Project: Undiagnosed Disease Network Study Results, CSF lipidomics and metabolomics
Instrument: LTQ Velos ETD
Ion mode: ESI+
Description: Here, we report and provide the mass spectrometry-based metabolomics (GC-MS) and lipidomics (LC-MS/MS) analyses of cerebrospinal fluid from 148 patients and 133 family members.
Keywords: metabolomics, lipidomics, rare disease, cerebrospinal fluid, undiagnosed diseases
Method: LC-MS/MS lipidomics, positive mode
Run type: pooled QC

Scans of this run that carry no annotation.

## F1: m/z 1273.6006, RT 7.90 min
peak_mz	I
469.0755	2
525.1472	12
581.2455	40
637.2795	100

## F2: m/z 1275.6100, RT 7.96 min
peak_mz	I
470.1465	3
525.2792	10
526.1379	13
527.1771	7
581.2193	29
582.1990	42
583.2233	17
637.2884	58
638.2749	100
639.2982	58

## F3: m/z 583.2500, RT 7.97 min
peak_mz	I
147.1170	2
239.0468	3
240.0504	2
337.0235	9
338.0270	8
339.0277	2
393.0865	18
394.0896	22
395.0912	7
469.1188	3
470.1208	11
471.1238	3
525.1802	13
526.1837	93
527.1861	41
583.2488	100

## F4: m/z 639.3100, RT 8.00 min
peak_mz	I
337.0232	3
338.0266	3
339.0279	2
393.0866	5
394.0894	9
395.0912	7
470.1206	2
471.1235	3
525.1838	2
526.1836	15
527.1861	31
582.2456	26
583.2485	100
639.3113	15

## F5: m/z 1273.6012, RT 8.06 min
peak_mz	I
149.1344	2
154.9187	2
225.7640	2
245.9929	2
273.7923	2
337.0201	5
393.0847	9
469.0843	5
470.0987	2
525.1830	23
581.2422	100
637.3063	25
825.2641	2
942.7887	2
990.5944	2

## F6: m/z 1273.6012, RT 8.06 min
peak_mz	I
525.1660	11
581.1901	38
637.2716	100

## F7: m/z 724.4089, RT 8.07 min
peak_mz	I
184.1899	4
326.3358	4
378.3555	8
394.1967	5
397.4152	6
454.1995	5
471.5374	7
493.7395	3
497.2636	5
515.4827	11
517.3334	11
533.8605	6
534.7088	6
536.2917	4
568.4258	3
592.3544	3
599.1494	8
605.9296	5
631.4276	5
637.3124	14
638.3781	100
643.4316	7
652.4099	4
656.4943	23
657.7676	4
659.4758	9
665.0521	8
666.5639	4
668.5054	5
675.6365	8
688.3702	8
692.4216	16
702.8163	8
704.3499	4
706.6312	44
707.4011	14

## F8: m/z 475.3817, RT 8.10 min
peak_mz	I
133.0840	4
134.0903	4
149.0788	3
150.0853	3
162.1105	24
163.1167	47
190.0833	8
190.1057	2
191.0895	94
191.1107	2
192.0956	100
208.1160	5
209.1222	66
428.3716	4
429.3779	6

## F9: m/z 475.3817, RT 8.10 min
peak_mz	I
162.1071	4
163.1078	7
190.0837	4
191.0810	27
192.0643	25
208.2018	15
209.1047	100
428.3737	10
429.3392	15
456.3826	22
457.3550	32

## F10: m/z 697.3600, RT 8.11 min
peak_mz	I
492.5400	2
493.5268	3
612.3367	3
621.5751	2
626.0070	21
637.2999	100
638.3654	12
639.5114	7
640.5390	2
641.4813	4
653.3691	2
658.8924	3
659.4938	7
660.3318	5
677.5801	3
679.3655	9
680.4413	3
688.8160	9
689.4786	4

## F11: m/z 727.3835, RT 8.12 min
peak_mz	I
105.8810	2
118.8696	2
130.9923	2
140.9567	2
156.1883	2
178.0725	2
181.1508	2
189.0498	2
206.1234	2
223.9111	2
236.0625	2
313.1210	6
339.1359	2
339.8629	2
364.6820	3
369.1827	35
370.1117	3
438.8006	2
557.2062	18
613.2692	67
666.1109	2
669.3312	100
727.3839	3

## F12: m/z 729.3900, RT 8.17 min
peak_mz	I
121.8391	4
197.8464	5
268.2969	5
314.1254	6
369.1819	28
370.1851	32
432.0455	5
462.0833	5
478.5070	4
557.1983	6
558.2099	12
576.6965	4
613.2701	23
614.2714	85
615.2762	32
669.3357	9
670.3348	100
670.8927	5
671.3389	61
706.3598	5

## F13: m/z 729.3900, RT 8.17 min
peak_mz	I
669.3624	17
670.3284	100
671.3258	18

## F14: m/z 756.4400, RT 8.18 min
peak_mz	I
108.0246	3
111.0537	3
117.0915	4
133.0858	34
149.9115	3
169.8311	3
177.1121	11
214.7676	3
260.2940	3
278.9988	3
329.1521	3
329.8680	3
368.3208	3
369.1829	19
417.0233	3
525.1572	7
536.7440	3
557.1990	10
613.2693	45
669.3318	100
756.4320	16

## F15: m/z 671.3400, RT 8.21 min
peak_mz	I
181.0260	23
182.0295	6
189.0309	4
227.0469	3
245.0937	7
246.0970	4
283.1094	11
284.1126	8
285.1151	2
313.1198	25
314.1236	25
315.1259	6
339.1731	2
340.1754	2
354.1913	2
369.1825	67
370.1858	93
371.1884	30
383.1974	2
384.2021	3
502.1472	4
557.2070	15
558.2097	56
559.2118	32
613.2679	12
614.2722	100
615.2756	67
671.3389	41

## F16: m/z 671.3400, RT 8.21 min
peak_mz	I
369.1665	4
370.1861	6
558.2052	7
559.2025	2
613.6028	20
614.3350	100
615.1518	41

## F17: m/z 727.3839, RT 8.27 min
peak_mz	I
133.0548	5
142.0480	5
170.2019	5
181.8348	5
189.8582	7
247.2154	8
274.7899	5
313.1175	7
357.7155	5
364.0362	5
369.1830	43
398.1906	6
515.2322	6
557.1971	30
613.2679	82
669.3316	100

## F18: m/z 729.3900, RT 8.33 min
peak_mz	I
669.3627	18
670.3067	100
671.2929	65

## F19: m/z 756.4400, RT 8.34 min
peak_mz	I
655.4819	4
669.3645	81
671.3612	2
696.5565	4
697.4344	3
713.4752	3
720.3766	3
721.4712	5
738.7999	12
739.4421	100
747.2323	17
748.0734	4

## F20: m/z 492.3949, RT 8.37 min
peak_mz	I
106.9306	23
147.1617	22
164.1232	100
192.1176	89
194.9330	22
213.0780	21
227.9006	23
229.2912	20
365.3607	26
384.9340	26
433.2720	60
459.7134	23
474.0743	22

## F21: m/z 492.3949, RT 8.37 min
peak_mz	I
163.0890	6
164.1692	11
191.1528	7
192.0999	12
239.1905	18
303.2425	7
330.9134	10
332.2673	8
350.4189	6
378.4169	8
400.3774	7
403.3696	13
407.1422	6
431.4710	14
432.9863	50
434.3432	70
435.1926	7
436.0470	9
439.4284	12
446.9039	17
447.5309	29
450.3331	6
454.3761	9
455.4122	21
456.3494	15
457.5402	12
460.4259	6
461.7534	8
463.6926	48
473.7409	65
474.4633	73
475.3970	100
476.1891	15
483.3490	24
483.9529	15
487.1478	7

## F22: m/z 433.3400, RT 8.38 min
peak_mz	I
133.1068	5
205.1267	14
206.1267	12
223.1408	100
372.3196	5
373.3105	15
400.3687	20
401.2889	58
414.3705	10
415.3843	22

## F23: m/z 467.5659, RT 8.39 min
peak_mz	I
120.0891	18
121.0806	23
167.0818	100
168.0425	4
420.5137	4

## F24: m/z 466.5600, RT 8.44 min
peak_mz	I
120.0375	19
121.0531	24
166.1322	4
167.0921	100
168.0494	3
419.5072	2
447.7037	4
460.3040	3

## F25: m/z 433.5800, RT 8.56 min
peak_mz	I
120.0686	16
121.0887	8
133.0839	100
134.1239	3
166.0756	77
167.0953	38
205.1298	2
223.1090	13
373.1790	2
400.2889	3
401.3376	8
416.2997	4

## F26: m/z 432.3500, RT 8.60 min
peak_mz	I
120.0537	21
133.0726	9
166.0207	100
386.3911	32
413.7271	6
414.4607	42
415.2861	2

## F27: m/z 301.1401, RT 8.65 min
peak_mz	I
240.2329	2
301.1430	100

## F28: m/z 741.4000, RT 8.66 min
peak_mz	I
170.0561	24
219.1744	76
220.1776	44
303.1663	21
304.1695	13
521.3334	47
522.3365	100
523.3392	18
627.2822	8
683.3480	23
722.4908	6

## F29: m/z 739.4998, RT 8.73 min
peak_mz	I
170.1161	3
203.1799	2
219.1315	33
303.1393	18
388.1328	3
521.3046	100
522.3095	13
655.2778	3
683.4677	2
721.4127	9
722.4262	3
739.5023	54

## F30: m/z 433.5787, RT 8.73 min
peak_mz	I
90.0548	3
114.0663	5
133.0831	100
134.0864	8

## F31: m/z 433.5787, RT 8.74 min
peak_mz	I
91.1292	2
114.1261	5
133.1262	100
134.0925	8

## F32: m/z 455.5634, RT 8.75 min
peak_mz	I
112.0369	4
136.0483	15
137.0322	4
137.0546	8
155.0430	3
436.5230	7
437.5288	100

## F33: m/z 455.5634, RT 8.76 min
peak_mz	I
135.9833	5
412.6873	3
436.5306	12
437.4940	100
438.1527	4

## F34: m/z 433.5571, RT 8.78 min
peak_mz	I
114.0662	4
133.0830	100
133.1077	8

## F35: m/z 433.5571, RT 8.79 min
peak_mz	I
114.0739	4
133.1051	100
134.0796	2
414.7208	2

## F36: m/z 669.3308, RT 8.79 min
peak_mz	I
181.0261	18
189.0313	3
227.0470	3
245.0940	8
283.1095	12
313.1201	32
339.1725	3
353.1879	3
369.1827	100
383.1984	3
501.1444	4
557.2070	56
613.2692	92
669.3317	40

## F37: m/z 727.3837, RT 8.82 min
peak_mz	I
363.1310	3
401.6828	3
427.3976	9
431.1924	4
471.6696	5
476.6536	4
489.3867	9
510.5209	8
524.0964	3
553.3803	3
565.4047	5
571.4691	3
577.3665	9
589.5650	5
611.2869	4
613.5288	3
629.4171	4
631.6783	3
642.3304	3
643.1109	8
653.5095	8
656.3594	4
661.5703	16
667.2246	24
668.3831	26
669.3833	100
670.3566	10
671.5975	5
682.4159	4
688.0260	5
691.2836	6
695.4626	15
702.3017	28
709.2390	34
709.8771	16
710.6392	9

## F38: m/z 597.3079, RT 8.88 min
peak_mz	I
199.0867	5
219.0992	14
297.0510	8
301.2922	10
312.3175	5
322.1840	5
331.2278	6
339.3802	6
383.2646	7
386.7419	10
387.3948	8
424.2395	5
448.2033	6
455.2661	25
457.2142	5
478.7196	8
507.4572	11
523.2739	6
524.7245	10
534.5447	7
536.9130	15
537.8260	8
539.3521	15
541.2358	7
549.2339	5
551.0760	6
553.2615	9
559.1559	7
561.3861	12
564.5775	8
565.4797	6
567.6810	6
578.3497	29
579.4973	100
580.3634	37
588.8540	6

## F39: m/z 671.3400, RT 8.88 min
peak_mz	I
181.0261	24
182.0295	6
183.0298	2
189.0309	4
227.0467	3
245.0938	8
246.0970	5
283.1092	11
284.1126	10
285.1148	3
297.1261	2
313.1202	24
314.1235	23
315.1263	9
339.1734	2
340.1742	2
369.1826	66
370.1859	94
371.1885	44
384.2025	2
502.1479	3
557.2083	12
558.2098	53
559.2120	45
613.2672	8
614.2722	86
615.2759	100
671.3385	53

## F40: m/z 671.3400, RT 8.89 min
peak_mz	I
369.1396	5
370.1829	6
371.2294	2
558.1779	6
559.1650	4
613.3556	13
614.3109	100
615.1864	76
